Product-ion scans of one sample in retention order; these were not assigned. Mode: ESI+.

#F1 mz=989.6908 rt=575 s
```text
989.688 ... 100
987.214 ... 7
987.712 ... 6
175.130 ... 3
679.478 ... 2
563.386 ... 2
737.495 ... 2
853.583 ... 2
197.147 ... 1
986.213 ... 1
302.710 ... 1
87.043 ... 1
505.332 ... 1
621.423 ... 1
360.249 ... 1
447.297 ... 1
794.527 ... 1
967.663 ... 1
```

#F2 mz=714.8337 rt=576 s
```text
711.478 ... 100
99.079 ... 41
711.817 ... 39
712.141 ... 37
233.176 ... 35
215.151 ... 34
117.090 ... 34
157.121 ... 34
175.134 ... 31
101.094 ... 29
87.042 ... 28
711.144 ... 28
714.832 ... 28
302.207 ... 26
712.515 ... 25
81.030 ... 25
679.476 ... 25
447.296 ... 24
```

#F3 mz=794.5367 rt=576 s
```text
794.536 ... 100
792.545 ... 13
792.890 ... 9
175.135 ... 8
791.557 ... 6
682.803 ... 6
490.313 ... 5
177.114 ... 5
103.074 ... 4
273.208 ... 4
716.492 ... 4
117.091 ... 4
460.775 ... 4
108.082 ... 4
99.082 ... 4
315.879 ... 3
606.906 ... 3
386.220 ... 3
```

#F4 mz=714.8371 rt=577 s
```text
711.144 ... 100
711.482 ... 100
108.085 ... 83
117.088 ... 78
115.075 ... 74
711.807 ... 72
175.135 ... 61
99.078 ... 58
157.122 ... 57
563.372 ... 54
679.460 ... 54
714.842 ... 53
667.789 ... 51
233.180 ... 50
137.104 ... 48
313.197 ... 45
447.294 ... 45
621.422 ... 43
```

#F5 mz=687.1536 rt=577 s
```text
683.466 ... 100
667.458 ... 88
99.080 ... 87
685.463 ... 70
117.089 ... 59
101.094 ... 50
683.802 ... 50
667.792 ... 49
668.458 ... 43
101.076 ... 38
175.132 ... 36
291.218 ... 34
683.128 ... 33
389.250 ... 32
277.209 ... 32
103.074 ... 32
115.073 ... 30
186.122 ... 30
```

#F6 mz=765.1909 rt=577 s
```text
765.183 ... 100
763.530 ... 17
233.176 ... 11
175.131 ... 11
745.831 ... 11
117.091 ... 9
761.192 ... 7
115.076 ... 7
505.335 ... 7
627.401 ... 7
716.501 ... 7
706.475 ... 6
762.320 ... 6
101.071 ... 6
206.142 ... 6
99.078 ... 6
103.074 ... 6
447.293 ... 6
```

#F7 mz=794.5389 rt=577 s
```text
794.536 ... 100
792.549 ... 20
792.892 ... 14
791.545 ... 10
117.092 ... 8
792.042 ... 8
745.503 ... 7
99.081 ... 6
101.097 ... 5
244.162 ... 4
361.241 ... 4
133.089 ... 4
790.881 ... 4
791.612 ... 3
716.149 ... 3
731.174 ... 3
321.196 ... 3
667.787 ... 3
```

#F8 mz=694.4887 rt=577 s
```text
117.090 ... 100
175.132 ... 90
691.798 ... 72
691.462 ... 59
233.175 ... 57
692.130 ... 55
99.081 ... 47
247.830 ... 39
115.074 ... 36
157.122 ... 34
409.266 ... 33
447.296 ... 27
692.462 ... 27
137.104 ... 26
438.788 ... 25
101.094 ... 24
467.310 ... 24
81.028 ... 24
```

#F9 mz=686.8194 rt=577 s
```text
683.136 ... 100
117.090 ... 56
667.451 ... 49
166.131 ... 43
215.149 ... 37
175.131 ... 37
668.122 ... 35
115.074 ... 35
137.105 ... 34
683.463 ... 33
233.172 ... 28
667.793 ... 28
668.458 ... 25
99.080 ... 24
682.794 ... 24
505.329 ... 22
445.283 ... 21
503.325 ... 19
```

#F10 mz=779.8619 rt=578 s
```text
779.859 ... 100
778.204 ... 13
777.858 ... 8
233.174 ... 7
115.078 ... 7
777.073 ... 6
776.537 ... 5
777.513 ... 4
725.495 ... 4
667.457 ... 4
172.112 ... 4
101.103 ... 4
723.496 ... 4
726.139 ... 4
765.177 ... 4
765.519 ... 3
117.093 ... 3
175.129 ... 3
```

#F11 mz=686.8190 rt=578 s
```text
683.473 ... 100
668.126 ... 69
683.126 ... 68
667.790 ... 59
117.089 ... 54
175.132 ... 53
233.178 ... 40
667.458 ... 38
215.145 ... 38
137.105 ... 31
157.123 ... 29
195.151 ... 29
679.461 ... 28
99.076 ... 28
447.294 ... 28
115.074 ... 27
130.098 ... 26
621.405 ... 26
```

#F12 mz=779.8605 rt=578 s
```text
779.860 ... 100
778.205 ... 7
777.866 ... 6
117.090 ... 4
730.820 ... 4
175.131 ... 4
777.051 ... 3
157.123 ... 3
151.083 ... 3
518.341 ... 3
725.475 ... 3
667.438 ... 3
166.123 ... 3
731.171 ... 3
81.030 ... 3
233.173 ... 3
551.702 ... 3
291.850 ... 2
```

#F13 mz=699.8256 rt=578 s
```text
175.132 ... 100
117.089 ... 83
697.487 ... 79
108.085 ... 72
233.174 ... 72
505.332 ... 49
166.127 ... 47
302.206 ... 45
81.030 ... 45
195.804 ... 40
563.385 ... 40
697.998 ... 36
491.327 ... 36
115.075 ... 33
679.460 ... 33
696.795 ... 32
99.082 ... 30
215.148 ... 30
```

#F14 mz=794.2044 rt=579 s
```text
794.206 ... 100
792.548 ... 13
117.090 ... 6
175.134 ... 6
99.079 ... 6
791.544 ... 5
273.182 ... 5
737.172 ... 5
792.598 ... 4
736.494 ... 4
716.479 ... 4
716.168 ... 4
735.496 ... 4
496.829 ... 4
736.168 ... 4
331.208 ... 3
639.393 ... 3
305.874 ... 3
```

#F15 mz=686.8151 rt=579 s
```text
117.091 ... 100
115.074 ... 56
233.176 ... 54
175.132 ... 51
683.469 ... 51
166.126 ... 44
108.086 ... 40
667.787 ... 40
215.157 ... 36
157.121 ... 36
683.135 ... 35
99.079 ... 35
137.106 ... 33
186.126 ... 33
195.148 ... 29
447.295 ... 28
682.794 ... 28
667.455 ... 28
```

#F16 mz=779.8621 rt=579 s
```text
779.862 ... 100
777.878 ... 9
778.196 ... 5
115.075 ... 5
777.558 ... 5
175.132 ... 5
157.126 ... 4
137.111 ... 4
777.036 ... 3
117.092 ... 3
215.143 ... 3
101.095 ... 3
233.176 ... 3
380.258 ... 3
554.371 ... 2
447.291 ... 2
730.822 ... 2
605.378 ... 2
```

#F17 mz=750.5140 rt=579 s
```text
750.511 ... 100
746.501 ... 15
748.857 ... 13
748.516 ... 9
747.183 ... 9
117.088 ... 9
748.026 ... 8
233.173 ... 8
115.074 ... 7
746.842 ... 6
748.173 ... 6
101.094 ... 5
350.219 ... 5
731.500 ... 5
577.383 ... 5
563.367 ... 4
593.387 ... 4
661.450 ... 4
```

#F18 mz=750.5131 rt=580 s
```text
750.511 ... 100
746.506 ... 10
748.860 ... 10
117.089 ... 7
139.072 ... 6
731.152 ... 6
389.259 ... 6
731.491 ... 6
746.170 ... 5
99.079 ... 5
748.521 ... 5
87.047 ... 5
115.074 ... 5
525.830 ... 5
701.478 ... 5
287.184 ... 5
730.836 ... 5
137.105 ... 5
```

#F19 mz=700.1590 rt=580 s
```text
175.131 ... 100
697.489 ... 70
697.998 ... 58
108.084 ... 57
117.090 ... 55
621.415 ... 54
505.335 ... 51
233.176 ... 45
99.078 ... 40
157.122 ... 39
115.075 ... 37
697.141 ... 37
215.148 ... 36
389.251 ... 34
438.289 ... 30
679.454 ... 30
696.989 ... 29
186.124 ... 29
```

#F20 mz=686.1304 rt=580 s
```text
686.132 ... 100
682.463 ... 60
117.090 ... 48
682.800 ... 47
137.106 ... 29
175.132 ... 26
215.149 ... 24
108.086 ... 23
447.295 ... 22
244.166 ... 18
683.473 ... 15
195.807 ... 15
186.123 ... 14
101.077 ... 14
667.454 ... 14
667.789 ... 13
166.129 ... 13
505.340 ... 13
```

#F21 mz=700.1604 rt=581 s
```text
108.084 ... 100
700.157 ... 90
697.489 ... 79
175.133 ... 74
117.091 ... 66
115.074 ... 63
101.095 ... 62
157.122 ... 56
233.173 ... 56
697.146 ... 52
698.004 ... 49
87.042 ... 49
215.148 ... 48
273.191 ... 45
244.165 ... 42
505.333 ... 41
305.871 ... 40
679.468 ... 39
```

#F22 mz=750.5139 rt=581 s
```text
750.511 ... 100
233.178 ... 6
701.466 ... 6
747.520 ... 5
157.128 ... 5
101.094 ... 5
243.157 ... 5
730.828 ... 5
746.839 ... 4
99.081 ... 4
702.175 ... 4
748.512 ... 4
117.091 ... 4
748.870 ... 4
108.085 ... 4
101.076 ... 4
563.379 ... 4
175.132 ... 3
```

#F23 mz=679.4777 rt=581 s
```text
677.450 ... 100
677.120 ... 85
676.787 ... 69
117.091 ... 68
467.304 ... 56
99.079 ... 55
677.783 ... 52
437.281 ... 37
175.137 ... 36
379.232 ... 32
438.787 ... 31
157.125 ... 29
247.829 ... 29
233.178 ... 29
247.159 ... 28
676.467 ... 27
81.027 ... 26
285.852 ... 25
```

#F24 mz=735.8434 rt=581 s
```text
735.835 ... 100
731.836 ... 24
732.196 ... 17
716.154 ... 15
175.134 ... 14
117.088 ... 13
103.074 ... 12
87.042 ... 12
732.490 ... 12
214.134 ... 11
130.096 ... 11
733.844 ... 11
233.172 ... 11
734.020 ... 11
621.420 ... 10
186.130 ... 10
732.158 ... 10
685.474 ... 9
```

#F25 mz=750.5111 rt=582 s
```text
750.510 ... 100
748.529 ... 8
99.079 ... 7
117.090 ... 6
748.863 ... 6
747.515 ... 5
701.476 ... 4
233.173 ... 3
137.109 ... 3
748.020 ... 3
115.073 ... 3
273.186 ... 3
701.827 ... 3
215.144 ... 3
747.855 ... 3
748.187 ... 3
195.149 ... 3
175.135 ... 2
```

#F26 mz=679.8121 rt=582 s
```text
677.124 ... 100
676.787 ... 81
677.460 ... 65
117.091 ... 64
175.132 ... 53
233.176 ... 52
447.300 ... 46
467.312 ... 42
380.249 ... 41
677.794 ... 40
99.078 ... 35
247.831 ... 34
87.042 ... 33
101.095 ... 32
445.277 ... 32
387.236 ... 31
186.127 ... 27
331.225 ... 23
```

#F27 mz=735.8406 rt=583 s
```text
735.831 ... 100
732.509 ... 21
99.078 ... 13
733.505 ... 12
175.132 ... 12
732.171 ... 12
716.145 ... 9
734.183 ... 9
731.859 ... 7
677.118 ... 7
569.380 ... 7
733.146 ... 6
137.107 ... 6
387.245 ... 6
526.331 ... 6
716.491 ... 6
733.853 ... 6
732.830 ... 6
```

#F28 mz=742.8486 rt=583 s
```text
740.506 ... 100
740.825 ... 77
686.805 ... 75
687.131 ... 74
117.090 ... 59
687.470 ... 59
686.127 ... 47
741.166 ... 47
157.123 ... 37
175.135 ... 30
371.242 ... 27
206.142 ... 26
233.176 ... 26
741.016 ... 25
101.094 ... 25
447.290 ... 24
709.478 ... 24
687.805 ... 20
```

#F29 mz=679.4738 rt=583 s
```text
677.119 ... 100
247.829 ... 85
175.133 ... 81
117.090 ... 76
676.786 ... 72
677.458 ... 56
467.305 ... 56
677.783 ... 45
99.080 ... 44
408.260 ... 40
267.176 ... 38
233.173 ... 37
409.267 ... 37
215.146 ... 33
157.103 ... 32
157.122 ... 32
115.074 ... 32
438.283 ... 30
```

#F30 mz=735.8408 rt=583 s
```text
735.835 ... 100
175.133 ... 10
732.978 ... 7
117.087 ... 6
732.162 ... 6
716.159 ... 6
716.831 ... 5
731.831 ... 5
87.046 ... 4
734.182 ... 4
387.237 ... 4
732.517 ... 4
733.494 ... 4
679.466 ... 4
317.883 ... 4
429.278 ... 3
540.846 ... 3
215.151 ... 3
```

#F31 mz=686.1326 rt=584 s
```text
686.128 ... 100
215.147 ... 15
447.291 ... 14
117.091 ... 13
505.334 ... 13
166.126 ... 12
621.419 ... 11
682.450 ... 11
273.189 ... 11
679.465 ... 11
233.175 ... 10
99.081 ... 10
186.123 ... 9
313.198 ... 9
115.074 ... 9
175.131 ... 8
108.084 ... 8
563.374 ... 7
```

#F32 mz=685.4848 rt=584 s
```text
117.090 ... 100
682.463 ... 88
175.133 ... 72
115.075 ... 71
682.126 ... 70
87.042 ... 67
682.804 ... 60
244.165 ... 54
137.108 ... 50
108.084 ... 48
215.151 ... 46
101.093 ... 45
505.334 ... 45
621.417 ... 42
685.491 ... 41
233.176 ... 40
99.078 ... 39
166.128 ... 38
```

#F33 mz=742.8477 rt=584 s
```text
687.470 ... 100
687.136 ... 67
686.803 ... 65
740.494 ... 59
686.471 ... 48
740.174 ... 44
117.087 ... 37
687.796 ... 34
496.330 ... 33
686.126 ... 31
101.096 ... 23
166.125 ... 22
99.078 ... 22
81.030 ... 21
739.493 ... 21
315.873 ... 19
433.270 ... 18
311.204 ... 17
```

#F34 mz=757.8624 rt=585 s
```text
701.475 ... 100
702.146 ... 74
701.812 ... 73
702.483 ... 45
755.500 ... 36
755.168 ... 27
754.505 ... 26
117.090 ... 21
755.044 ... 20
754.831 ... 18
703.149 ... 17
702.816 ... 17
157.121 ... 16
756.178 ... 16
215.144 ... 15
233.177 ... 14
115.074 ... 14
244.165 ... 14
```

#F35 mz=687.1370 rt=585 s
```text
687.137 ... 100
99.080 ... 3
186.126 ... 3
166.127 ... 3
175.133 ... 3
233.176 ... 2
108.084 ... 2
685.152 ... 2
685.482 ... 2
117.091 ... 2
505.331 ... 2
157.122 ... 2
137.108 ... 2
273.187 ... 2
267.177 ... 2
215.147 ... 2
447.293 ... 2
247.830 ... 2
```

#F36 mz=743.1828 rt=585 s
```text
687.135 ... 100
686.802 ... 91
687.464 ... 65
740.487 ... 46
117.090 ... 46
740.836 ... 40
687.806 ... 29
740.166 ... 28
87.043 ... 24
463.286 ... 22
99.079 ... 20
686.462 ... 20
402.262 ... 17
417.263 ... 16
741.512 ... 16
741.174 ... 15
233.175 ... 14
157.122 ... 14
```

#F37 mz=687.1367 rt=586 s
```text
687.136 ... 100
117.089 ... 3
409.267 ... 2
679.461 ... 2
685.149 ... 2
175.133 ... 2
685.458 ... 2
157.120 ... 2
685.478 ... 2
233.178 ... 2
621.419 ... 2
215.144 ... 1
115.075 ... 1
166.127 ... 1
389.257 ... 1
267.178 ... 1
467.309 ... 1
305.871 ... 1
```

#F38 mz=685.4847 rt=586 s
```text
117.089 ... 100
682.462 ... 97
679.460 ... 96
563.372 ... 95
505.338 ... 84
99.080 ... 67
447.286 ... 62
438.290 ... 61
175.134 ... 59
389.249 ... 56
685.485 ... 54
503.314 ... 53
264.185 ... 50
467.313 ... 50
621.416 ... 49
305.874 ... 49
325.213 ... 48
195.807 ... 48
```

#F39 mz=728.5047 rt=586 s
```text
726.154 ... 100
725.492 ... 68
175.134 ... 60
725.816 ... 58
117.089 ... 54
726.498 ... 46
115.073 ... 34
233.172 ... 33
438.292 ... 33
679.450 ... 28
460.804 ... 28
87.043 ... 27
248.164 ... 26
687.140 ... 25
244.165 ... 25
389.256 ... 24
186.126 ... 24
81.026 ... 22
```

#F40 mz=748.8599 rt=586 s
```text
745.161 ... 100
745.505 ... 97
745.844 ... 61
748.853 ... 55
233.174 ... 51
115.074 ... 45
744.830 ... 39
746.165 ... 37
505.340 ... 30
99.077 ... 29
746.511 ... 29
503.312 ... 26
707.977 ... 24
447.296 ... 23
108.086 ... 23
101.096 ... 22
360.260 ... 22
747.204 ... 22
```

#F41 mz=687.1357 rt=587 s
```text
687.136 ... 100
117.091 ... 3
215.146 ... 2
267.176 ... 2
685.469 ... 2
175.133 ... 2
247.829 ... 2
157.122 ... 2
685.146 ... 2
186.124 ... 2
233.175 ... 2
244.166 ... 2
99.081 ... 1
467.309 ... 1
679.462 ... 1
621.420 ... 1
438.286 ... 1
305.871 ... 1
```

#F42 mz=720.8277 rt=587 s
```text
720.825 ... 100
717.155 ... 14
701.803 ... 14
701.484 ... 12
718.992 ... 10
717.520 ... 9
718.506 ... 9
175.134 ... 8
718.717 ... 7
622.425 ... 7
563.388 ... 7
718.812 ... 5
716.820 ... 5
166.127 ... 5
665.448 ... 5
99.080 ... 5
415.270 ... 5
702.475 ... 5
```

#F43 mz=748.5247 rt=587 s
```text
745.166 ... 100
745.500 ... 90
748.528 ... 83
744.833 ... 60
746.514 ... 44
745.843 ... 43
99.080 ... 33
101.095 ... 27
679.446 ... 23
737.498 ... 23
108.086 ... 21
87.041 ... 21
621.429 ... 17
215.145 ... 17
746.169 ... 17
446.277 ... 17
233.175 ... 16
311.879 ... 16
```

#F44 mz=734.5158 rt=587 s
```text
730.826 ... 100
731.154 ... 88
731.509 ... 79
108.084 ... 65
99.079 ... 59
157.121 ... 46
215.154 ... 45
732.157 ... 40
563.375 ... 38
137.107 ... 32
732.939 ... 32
732.526 ... 32
734.510 ... 31
115.076 ... 31
371.245 ... 31
730.496 ... 31
166.129 ... 29
273.184 ... 29
```

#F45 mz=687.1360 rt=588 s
```text
687.137 ... 100
117.089 ... 3
679.457 ... 2
685.149 ... 2
621.418 ... 2
685.483 ... 2
108.085 ... 2
505.334 ... 2
325.218 ... 1
186.125 ... 1
175.134 ... 1
389.251 ... 1
215.147 ... 1
409.266 ... 1
267.177 ... 1
233.177 ... 1
447.290 ... 1
99.079 ... 1
```

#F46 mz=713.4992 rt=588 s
```text
711.482 ... 100
711.145 ... 84
710.810 ... 57
687.142 ... 44
117.090 ... 32
438.288 ... 28
115.076 ... 26
247.830 ... 25
711.818 ... 25
175.133 ... 24
281.850 ... 23
467.319 ... 23
687.475 ... 23
389.251 ... 22
679.465 ... 22
438.786 ... 19
387.226 ... 19
575.375 ... 18
```

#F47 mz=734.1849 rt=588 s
```text
730.827 ... 100
731.505 ... 99
730.489 ... 77
731.172 ... 63
734.182 ... 62
730.153 ... 57
137.105 ... 56
233.177 ... 47
731.837 ... 44
117.092 ... 37
438.285 ... 35
81.031 ... 31
87.043 ... 31
679.460 ... 31
253.847 ... 30
709.469 ... 30
491.315 ... 29
677.456 ... 29
```

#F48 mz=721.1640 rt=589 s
```text
721.160 ... 100
117.090 ... 12
719.503 ... 9
99.077 ... 6
717.499 ... 6
702.144 ... 6
701.481 ... 6
719.171 ... 5
718.833 ... 5
701.810 ... 5
233.170 ... 5
108.086 ... 4
718.499 ... 4
166.129 ... 4
447.288 ... 4
679.452 ... 4
244.163 ... 4
186.123 ... 3
```

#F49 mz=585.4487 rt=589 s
```text
585.448 ... 100
174.107 ... 5
173.115 ... 5
411.311 ... 4
190.900 ... 4
583.309 ... 4
268.152 ... 4
519.341 ... 4
217.106 ... 3
529.386 ... 3
109.084 ... 3
583.566 ... 3
583.624 ... 3
285.995 ... 3
345.155 ... 3
318.988 ... 3
396.951 ... 3
80.948 ... 3
```

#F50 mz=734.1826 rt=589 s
```text
731.164 ... 100
730.824 ... 94
730.488 ... 81
731.496 ... 69
734.179 ... 67
732.519 ... 43
108.085 ... 41
195.149 ... 39
173.080 ... 35
233.173 ... 34
563.374 ... 34
115.077 ... 29
687.134 ... 28
99.079 ... 27
87.043 ... 25
175.135 ... 25
117.090 ... 24
732.175 ... 24
```

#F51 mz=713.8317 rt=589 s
```text
711.145 ... 100
710.806 ... 50
711.482 ... 48
389.249 ... 29
117.089 ... 29
137.106 ... 23
81.029 ... 23
438.293 ... 18
175.133 ... 18
705.463 ... 17
215.146 ... 17
233.174 ... 16
712.140 ... 16
605.406 ... 16
387.242 ... 15
460.303 ... 15
687.133 ... 15
267.177 ... 15
```

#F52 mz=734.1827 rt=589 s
```text
730.489 ... 100
730.829 ... 78
731.503 ... 72
731.163 ... 59
117.089 ... 59
734.175 ... 45
732.523 ... 45
99.079 ... 34
173.079 ... 32
233.177 ... 31
687.133 ... 29
101.094 ... 29
730.150 ... 28
157.105 ... 28
175.138 ... 28
108.086 ... 26
235.160 ... 24
115.077 ... 23
```

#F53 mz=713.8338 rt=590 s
```text
711.139 ... 100
710.809 ... 67
711.490 ... 60
711.814 ... 50
281.856 ... 37
447.287 ... 35
117.089 ... 35
712.152 ... 32
437.285 ... 32
175.133 ... 29
233.176 ... 29
379.238 ... 29
206.140 ... 28
687.481 ... 27
247.826 ... 26
115.074 ... 25
101.092 ... 25
688.176 ... 25
```

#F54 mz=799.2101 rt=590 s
```text
799.211 ... 100
797.217 ... 21
797.543 ... 18
687.464 ... 9
750.840 ... 8
175.132 ... 8
235.129 ... 5
795.562 ... 4
301.867 ... 4
794.865 ... 4
797.060 ... 4
99.079 ... 4
796.557 ... 4
616.420 ... 4
745.834 ... 4
507.318 ... 4
666.804 ... 4
797.633 ... 4
```

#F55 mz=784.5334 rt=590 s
```text
784.531 ... 100
780.530 ... 22
780.858 ... 12
735.839 ... 11
765.187 ... 10
782.893 ... 10
117.089 ... 9
782.555 ... 9
764.857 ... 9
433.653 ... 7
781.541 ... 6
686.797 ... 6
87.040 ... 5
687.479 ... 5
447.295 ... 5
687.128 ... 5
115.077 ... 5
731.149 ... 5
```

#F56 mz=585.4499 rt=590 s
```text
585.444 ... 100
558.014 ... 13
529.382 ... 12
583.389 ... 10
173.080 ... 9
157.092 ... 8
530.386 ... 8
281.836 ... 8
425.950 ... 7
358.149 ... 7
583.448 ... 7
302.921 ... 7
137.106 ... 7
474.796 ... 7
496.327 ... 7
105.037 ... 6
183.099 ... 6
201.060 ... 6
```

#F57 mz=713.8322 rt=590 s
```text
710.811 ... 100
711.477 ... 72
711.138 ... 69
711.816 ... 51
117.088 ... 50
115.075 ... 35
99.078 ... 34
467.305 ... 31
175.134 ... 30
301.198 ... 29
273.187 ... 28
108.085 ... 28
431.281 ... 27
710.470 ... 27
687.470 ... 25
248.166 ... 24
157.121 ... 24
505.339 ... 23
```

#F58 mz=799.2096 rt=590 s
```text
799.206 ... 100
795.548 ... 7
797.220 ... 7
797.549 ... 7
750.507 ... 5
547.370 ... 5
745.836 ... 5
81.028 ... 5
117.091 ... 4
467.312 ... 4
739.513 ... 4
687.129 ... 4
679.463 ... 3
795.304 ... 3
605.387 ... 3
779.515 ... 3
795.215 ... 3
781.525 ... 3
```

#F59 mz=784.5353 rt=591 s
```text
784.535 ... 100
780.532 ... 13
782.881 ... 11
782.553 ... 10
735.834 ... 10
687.142 ... 7
735.502 ... 6
687.474 ... 6
781.542 ... 6
782.794 ... 6
782.290 ... 6
780.860 ... 6
736.166 ... 5
781.848 ... 5
313.194 ... 4
233.172 ... 4
686.798 ... 4
175.145 ... 4
```

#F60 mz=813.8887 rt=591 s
```text
813.884 ... 100
812.237 ... 11
735.830 ... 9
175.134 ... 9
735.499 ... 6
99.080 ... 6
812.078 ... 6
798.873 ... 6
351.720 ... 5
784.841 ... 5
811.882 ... 5
755.849 ... 4
233.169 ... 4
812.346 ... 4
811.207 ... 4
553.681 ... 4
606.379 ... 4
612.894 ... 4
```

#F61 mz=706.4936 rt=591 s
```text
704.020 ... 100
703.510 ... 82
702.821 ... 55
704.519 ... 53
686.802 ... 46
687.132 ... 45
687.472 ... 42
687.806 ... 40
704.816 ... 38
117.094 ... 30
703.144 ... 21
702.475 ... 21
703.814 ... 20
175.135 ... 20
679.467 ... 19
115.074 ... 19
101.095 ... 17
81.028 ... 17
```

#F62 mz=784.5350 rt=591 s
```text
784.534 ... 100
782.541 ... 13
782.290 ... 11
215.148 ... 8
780.546 ... 8
780.184 ... 8
735.505 ... 7
781.556 ... 6
730.487 ... 6
782.884 ... 6
780.855 ... 5
735.832 ... 5
339.892 ... 5
687.475 ... 5
781.847 ... 5
736.170 ... 5
725.825 ... 4
687.796 ... 4
```

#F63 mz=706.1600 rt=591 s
```text
703.514 ... 100
704.015 ... 74
702.482 ... 73
686.795 ... 53
702.806 ... 49
704.513 ... 44
687.477 ... 39
687.132 ... 36
117.089 ... 34
702.142 ... 24
99.081 ... 22
87.043 ... 21
505.331 ... 21
447.291 ... 18
233.174 ... 17
687.809 ... 16
244.163 ... 15
701.816 ... 15
```

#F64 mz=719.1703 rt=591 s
```text
716.484 ... 100
117.090 ... 89
716.148 ... 76
108.085 ... 70
301.203 ... 57
447.297 ... 57
305.869 ... 56
679.467 ... 49
719.169 ... 45
716.979 ... 44
717.571 ... 44
445.273 ... 38
717.514 ... 38
621.412 ... 37
715.472 ... 34
101.097 ... 33
563.369 ... 33
716.804 ... 33
```

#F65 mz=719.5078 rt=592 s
```text
716.484 ... 100
719.508 ... 71
716.153 ... 63
233.171 ... 50
117.089 ... 45
101.094 ... 41
175.134 ... 37
108.085 ... 35
273.189 ... 28
157.125 ... 27
717.147 ... 26
247.829 ... 25
166.129 ... 25
291.220 ... 25
717.521 ... 25
717.973 ... 24
267.177 ... 23
716.811 ... 23
```

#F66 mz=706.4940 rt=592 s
```text
704.022 ... 100
703.515 ... 91
686.802 ... 57
687.141 ... 37
704.526 ... 35
687.472 ... 34
99.077 ... 31
703.147 ... 26
702.815 ... 24
687.807 ... 22
175.133 ... 22
679.475 ... 19
166.129 ... 19
702.484 ... 17
702.959 ... 17
186.129 ... 17
505.333 ... 17
133.085 ... 16
```

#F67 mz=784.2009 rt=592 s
```text
784.199 ... 100
782.541 ... 27
101.094 ... 11
782.289 ... 8
780.543 ... 8
782.036 ... 7
782.198 ... 6
735.846 ... 5
780.193 ... 5
115.074 ... 4
781.490 ... 4
291.211 ... 4
736.167 ... 4
314.200 ... 4
175.131 ... 4
351.238 ... 4
753.519 ... 4
777.552 ... 3
```

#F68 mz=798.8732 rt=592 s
```text
798.875 ... 100
797.231 ... 8
137.102 ... 4
115.075 ... 4
796.561 ... 4
350.223 ... 4
99.079 ... 4
291.220 ... 4
517.309 ... 3
796.309 ... 3
175.132 ... 3
745.490 ... 3
447.296 ... 3
744.834 ... 3
302.212 ... 3
795.619 ... 3
738.529 ... 3
445.283 ... 3
```

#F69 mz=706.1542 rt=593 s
```text
706.147 ... 100
704.012 ... 25
703.516 ... 21
704.513 ... 14
686.805 ... 9
117.090 ... 9
702.479 ... 8
687.135 ... 8
137.106 ... 7
175.133 ... 7
233.174 ... 7
99.080 ... 6
702.145 ... 6
702.813 ... 6
108.083 ... 5
447.298 ... 5
206.138 ... 5
687.803 ... 4
```

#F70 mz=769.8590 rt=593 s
```text
769.858 ... 100
767.534 ... 14
768.184 ... 9
750.179 ... 8
765.842 ... 7
766.187 ... 7
766.542 ... 6
267.176 ... 6
767.874 ... 6
186.125 ... 6
233.176 ... 5
720.823 ... 4
117.091 ... 4
505.318 ... 4
766.867 ... 4
137.109 ... 4
766.140 ... 4
768.030 ... 4
```

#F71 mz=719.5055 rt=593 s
```text
719.512 ... 100
117.090 ... 68
99.078 ... 60
716.480 ... 57
380.250 ... 50
233.174 ... 48
679.454 ... 48
157.124 ... 43
267.176 ... 41
447.293 ... 40
175.133 ... 40
87.044 ... 39
206.144 ... 39
115.076 ... 36
433.282 ... 32
716.818 ... 32
339.895 ... 30
413.278 ... 29
```

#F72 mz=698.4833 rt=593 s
```text
696.135 ... 100
696.473 ... 93
696.806 ... 54
696.712 ... 45
117.089 ... 35
247.160 ... 29
273.185 ... 25
233.177 ... 24
505.341 ... 23
175.131 ... 22
696.966 ... 22
99.074 ... 22
445.278 ... 21
437.780 ... 19
350.218 ... 19
286.860 ... 18
695.461 ... 18
197.116 ... 18
```

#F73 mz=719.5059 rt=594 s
```text
719.503 ... 100
716.490 ... 62
175.135 ... 56
117.090 ... 55
716.821 ... 50
273.188 ... 42
233.177 ... 38
717.151 ... 38
166.132 ... 37
137.107 ... 35
717.519 ... 33
108.084 ... 32
679.461 ... 32
505.330 ... 31
716.155 ... 29
115.073 ... 28
438.296 ... 27
621.422 ... 24
```

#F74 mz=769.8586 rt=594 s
```text
769.858 ... 100
765.842 ... 11
766.514 ... 10
175.130 ... 8
750.503 ... 8
735.497 ... 5
117.092 ... 5
157.119 ... 5
487.320 ... 5
721.499 ... 5
720.826 ... 5
750.177 ... 4
359.231 ... 4
460.303 ... 4
713.475 ... 4
767.536 ... 4
99.076 ... 4
561.857 ... 4
```
